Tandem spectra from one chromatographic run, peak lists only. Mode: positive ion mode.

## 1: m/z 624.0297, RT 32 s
{"data": [[455.986, 3], [475.992, 5], [477.989, 6], [540.005, 13], [558.015, 5], [622.029, 100]]}

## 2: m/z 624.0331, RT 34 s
{"data": [[393.969, 4], [475.993, 3], [477.989, 6], [540.005, 14], [558.017, 6], [622.029, 100]]}

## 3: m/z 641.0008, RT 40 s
{"data": [[178.954, 37], [296.926, 39], [330.999, 33], [333.938, 32], [455.987, 37], [480.475, 38], [599.962, 39], [602.019, 100], [604.416, 49], [627.960, 47]]}

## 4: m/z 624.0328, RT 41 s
{"data": [[393.968, 4], [477.988, 4], [540.005, 13], [558.016, 5], [622.029, 100]]}

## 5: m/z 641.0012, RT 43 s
{"data": [[140.997, 37], [288.931, 36], [353.984, 34], [466.857, 43], [482.011, 44], [548.795, 44], [602.015, 100], [603.019, 50], [618.954, 46], [635.512, 34]]}

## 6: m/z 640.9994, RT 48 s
{"data": [[332.939, 50], [339.195, 50], [412.985, 39], [481.348, 43], [518.013, 58], [540.013, 40], [544.636, 42], [554.344, 41], [602.014, 100], [630.941, 42]]}

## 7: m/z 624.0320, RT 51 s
{"data": [[393.970, 3], [477.988, 5], [540.005, 14], [558.015, 4], [622.029, 100]]}

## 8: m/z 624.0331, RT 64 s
{"data": [[393.970, 3], [477.990, 6], [540.006, 13], [558.015, 4], [622.030, 100]]}

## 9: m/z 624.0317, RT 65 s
{"data": [[393.970, 4], [475.993, 3], [477.988, 6], [540.006, 15], [558.017, 5], [622.029, 100], [624.033, 3]]}

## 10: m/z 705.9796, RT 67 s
{"data": [[226.922, 16], [538.920, 14], [582.016, 18], [583.019, 14], [602.020, 100], [603.029, 20], [644.008, 32], [659.965, 14], [685.973, 29], [705.977, 91]]}

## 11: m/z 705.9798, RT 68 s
{"data": [[112.990, 10], [371.975, 12], [457.986, 12], [582.007, 14], [602.022, 83], [603.037, 24], [622.033, 21], [643.732, 12], [644.008, 31], [705.980, 100]]}

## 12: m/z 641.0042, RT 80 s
{"data": [[146.977, 23], [202.980, 21], [289.145, 22], [298.956, 21], [318.004, 24], [437.951, 32], [446.476, 22], [582.010, 25], [602.023, 100], [602.154, 32]]}

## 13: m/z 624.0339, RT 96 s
{"data": [[393.969, 3], [475.994, 3], [477.989, 5], [540.007, 13], [558.018, 4], [622.030, 100]]}

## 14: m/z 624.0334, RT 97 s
{"data": [[393.970, 4], [455.988, 3], [475.992, 3], [477.990, 6], [540.005, 13], [558.014, 4], [622.029, 100]]}

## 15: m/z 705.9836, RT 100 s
{"data": [[518.008, 12], [582.017, 13], [602.025, 78], [603.030, 11], [622.031, 12], [644.012, 42], [685.976, 26], [686.985, 11], [690.004, 13], [705.985, 100]]}

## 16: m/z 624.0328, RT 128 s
{"data": [[393.970, 3], [477.989, 5], [540.006, 11], [558.015, 5], [622.030, 100]]}

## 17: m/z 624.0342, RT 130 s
{"data": [[393.969, 3], [475.993, 3], [477.989, 5], [540.006, 12], [558.016, 4], [622.030, 100]]}

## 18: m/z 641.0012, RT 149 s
{"data": [[151.893, 26], [224.936, 20], [333.949, 20], [495.108, 23], [519.219, 22], [540.000, 25], [564.985, 20], [602.014, 100], [623.132, 20], [623.987, 22]]}

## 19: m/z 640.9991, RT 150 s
{"data": [[179.021, 35], [266.051, 30], [432.801, 33], [438.016, 37], [440.319, 34], [472.253, 28], [475.988, 34], [538.001, 28], [602.022, 100], [603.026, 31]]}

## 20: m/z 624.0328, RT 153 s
{"data": [[393.971, 4], [455.986, 4], [475.992, 4], [477.988, 7], [540.005, 13], [558.017, 5], [622.029, 100]]}

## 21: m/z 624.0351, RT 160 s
{"data": [[393.969, 3], [477.990, 5], [540.006, 13], [558.016, 4], [622.030, 100], [624.034, 3]]}

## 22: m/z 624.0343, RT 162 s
{"data": [[477.987, 5], [540.005, 12], [558.015, 5], [622.029, 100]]}

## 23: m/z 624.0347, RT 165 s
{"data": [[455.987, 3], [475.993, 3], [477.990, 5], [540.006, 13], [558.017, 5], [622.031, 100]]}

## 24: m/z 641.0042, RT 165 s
{"data": [[222.047, 41], [270.923, 59], [404.777, 40], [486.945, 38], [517.936, 42], [518.009, 50], [520.010, 43], [540.005, 38], [602.026, 100], [603.022, 41]]}

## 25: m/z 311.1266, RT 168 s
{"data": [[111.096, 10], [114.091, 9], [152.037, 42], [170.050, 26], [188.058, 44], [198.043, 100], [199.048, 12], [206.068, 16], [216.054, 99], [234.063, 37]]}

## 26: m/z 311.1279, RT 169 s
{"data": [[114.093, 18], [152.038, 28], [170.049, 61], [188.059, 47], [198.043, 100], [198.090, 9], [206.070, 9], [216.054, 90], [217.058, 14], [234.063, 27]]}

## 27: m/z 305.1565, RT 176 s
{"data": [[105.068, 9], [142.082, 10], [154.099, 9], [154.987, 10], [161.134, 9], [165.020, 8], [173.027, 8], [235.880, 10], [303.184, 10], [305.158, 100]]}

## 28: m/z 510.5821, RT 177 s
{"data": [[110.072, 69], [136.074, 100], [175.121, 42], [192.074, 39], [201.086, 29], [258.102, 29], [269.125, 30], [394.187, 34], [408.229, 32], [488.285, 35]]}

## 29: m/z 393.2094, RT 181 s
{"data": [[120.083, 7], [129.104, 7], [157.110, 8], [210.086, 7], [278.151, 7], [293.076, 7], [313.941, 7], [353.192, 7], [385.175, 7], [393.208, 100]]}

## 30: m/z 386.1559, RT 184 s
{"data": [[97.098, 15], [125.093, 36], [136.077, 13], [171.104, 17], [181.981, 13], [214.141, 16], [227.129, 23], [245.137, 100], [307.110, 13], [373.971, 13]]}

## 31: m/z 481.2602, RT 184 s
{"data": [[129.103, 17], [181.056, 11], [209.133, 11], [222.029, 11], [226.123, 11], [273.139, 11], [282.162, 12], [351.212, 11], [354.221, 11], [481.261, 100]]}

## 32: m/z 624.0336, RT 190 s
{"data": [[393.971, 4], [475.995, 4], [477.990, 6], [540.006, 14], [558.017, 5], [622.030, 100]]}

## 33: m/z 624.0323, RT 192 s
{"data": [[393.970, 3], [455.988, 3], [475.993, 3], [477.989, 6], [540.005, 14], [558.014, 6], [622.030, 100]]}

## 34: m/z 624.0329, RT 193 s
{"data": [[393.968, 4], [455.986, 3], [475.994, 4], [477.989, 5], [540.005, 18], [558.016, 5], [622.029, 100]]}

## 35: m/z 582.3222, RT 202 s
{"data": [[129.069, 13], [136.078, 13], [257.084, 14], [281.043, 13], [299.851, 13], [318.216, 13], [323.174, 13], [329.155, 17], [406.014, 14], [582.324, 100]]}

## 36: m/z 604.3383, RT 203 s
{"data": [[155.103, 11], [161.061, 11], [269.160, 10], [283.993, 11], [319.233, 10], [326.143, 13], [339.152, 11], [351.037, 10], [514.576, 12], [604.334, 100]]}

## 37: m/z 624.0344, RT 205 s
{"data": [[393.969, 3], [475.993, 4], [477.988, 5], [540.005, 15], [558.017, 5], [622.029, 100], [624.034, 3]]}

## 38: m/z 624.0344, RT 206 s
{"data": [[455.988, 4], [475.994, 4], [477.990, 6], [540.007, 13], [558.017, 5], [622.031, 100]]}

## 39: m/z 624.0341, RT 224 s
{"data": [[393.969, 4], [455.988, 4], [475.992, 5], [477.988, 6], [540.006, 16], [558.015, 6], [622.030, 100], [624.034, 3]]}

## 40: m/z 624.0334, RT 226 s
{"data": [[413.978, 3], [475.993, 3], [477.989, 6], [540.005, 14], [558.016, 5], [622.030, 100], [624.035, 3]]}

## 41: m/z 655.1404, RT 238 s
{"data": [[102.069, 25], [113.060, 23], [133.086, 100], [144.073, 24], [155.100, 54], [188.100, 29], [221.138, 22], [283.276, 16], [352.209, 18], [652.229, 17]]}

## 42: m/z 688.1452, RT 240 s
{"data": [[102.068, 52], [111.042, 33], [111.071, 31], [124.080, 72], [133.085, 82], [144.077, 59], [166.089, 30], [168.104, 28], [177.114, 100], [221.137, 45]]}

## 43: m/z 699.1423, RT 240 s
{"data": [[102.069, 27], [113.062, 31], [117.090, 27], [124.080, 92], [133.087, 100], [144.077, 49], [146.095, 64], [166.092, 67], [177.111, 62], [699.136, 62]]}

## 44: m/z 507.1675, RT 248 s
{"data": [[133.065, 45], [133.087, 21], [144.075, 20], [189.021, 47], [207.030, 66], [225.041, 100], [233.066, 28], [243.053, 49], [357.104, 21], [375.111, 57]]}

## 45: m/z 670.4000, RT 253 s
{"data": [[102.068, 37], [124.081, 22], [133.086, 100], [144.075, 32], [146.094, 34], [166.089, 23], [177.111, 22], [188.101, 26], [196.086, 15], [221.139, 16]]}

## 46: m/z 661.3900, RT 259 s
{"data": [[102.067, 63], [124.080, 51], [133.086, 100], [144.075, 43], [146.094, 34], [166.090, 26], [177.112, 51], [188.100, 34], [210.115, 18], [254.140, 16]]}

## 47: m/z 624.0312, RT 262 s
{"data": [[393.970, 4], [455.986, 4], [475.992, 4], [477.988, 6], [540.007, 15], [558.017, 6], [622.029, 100]]}

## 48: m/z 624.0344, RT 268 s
{"data": [[393.968, 4], [413.976, 3], [455.986, 3], [475.995, 4], [477.989, 7], [540.006, 14], [541.008, 3], [558.016, 4], [622.030, 100]]}

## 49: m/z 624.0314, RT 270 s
{"data": [[393.968, 4], [455.985, 4], [475.992, 3], [477.987, 6], [540.006, 13], [558.017, 5], [622.030, 100]]}

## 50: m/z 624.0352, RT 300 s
{"data": [[393.969, 5], [455.987, 4], [475.992, 4], [477.987, 7], [540.005, 17], [558.016, 5], [622.030, 100], [624.035, 3]]}

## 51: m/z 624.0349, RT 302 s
{"data": [[393.970, 4], [455.988, 3], [475.994, 4], [477.991, 6], [540.007, 16], [558.015, 5], [622.030, 100], [624.031, 3]]}

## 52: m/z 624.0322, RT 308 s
{"data": [[393.970, 4], [475.994, 3], [477.989, 6], [540.005, 14], [558.014, 5], [622.029, 100]]}

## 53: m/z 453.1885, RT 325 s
{"data": [[135.080, 8], [181.085, 5], [219.178, 5], [220.177, 4], [298.189, 5], [303.124, 5], [319.117, 10], [321.884, 5], [352.908, 5], [453.188, 100]]}

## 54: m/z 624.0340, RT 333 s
{"data": [[393.972, 5], [475.994, 4], [477.990, 6], [540.006, 17], [558.016, 5], [622.030, 100]]}

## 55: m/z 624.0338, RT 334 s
{"data": [[475.992, 4], [477.988, 4], [540.005, 13], [558.018, 4], [622.030, 100]]}

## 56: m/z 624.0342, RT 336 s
{"data": [[393.969, 4], [413.976, 3], [475.993, 4], [477.989, 6], [540.006, 14], [558.016, 4], [622.030, 100], [624.031, 3]]}

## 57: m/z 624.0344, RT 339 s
{"data": [[393.970, 3], [455.988, 3], [477.989, 5], [540.005, 14], [558.015, 4], [622.029, 100]]}

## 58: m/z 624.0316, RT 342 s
{"data": [[393.971, 4], [455.985, 3], [475.994, 4], [477.987, 5], [540.006, 15], [558.017, 5], [622.030, 100]]}

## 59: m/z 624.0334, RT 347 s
{"data": [[393.970, 3], [475.992, 3], [477.988, 6], [540.004, 14], [558.017, 5], [622.029, 100], [624.033, 3]]}

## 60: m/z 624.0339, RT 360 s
{"data": [[393.970, 3], [477.989, 5], [540.006, 16], [558.016, 5], [622.030, 100], [624.035, 3]]}

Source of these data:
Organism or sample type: Homo sapiens
Acquired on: maXis
Preparation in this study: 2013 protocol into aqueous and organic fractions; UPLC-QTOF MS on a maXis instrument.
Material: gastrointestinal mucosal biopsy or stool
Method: organic extract, maXis
Title: Human dataset
Keywords: Human, Gastrointestinal tract
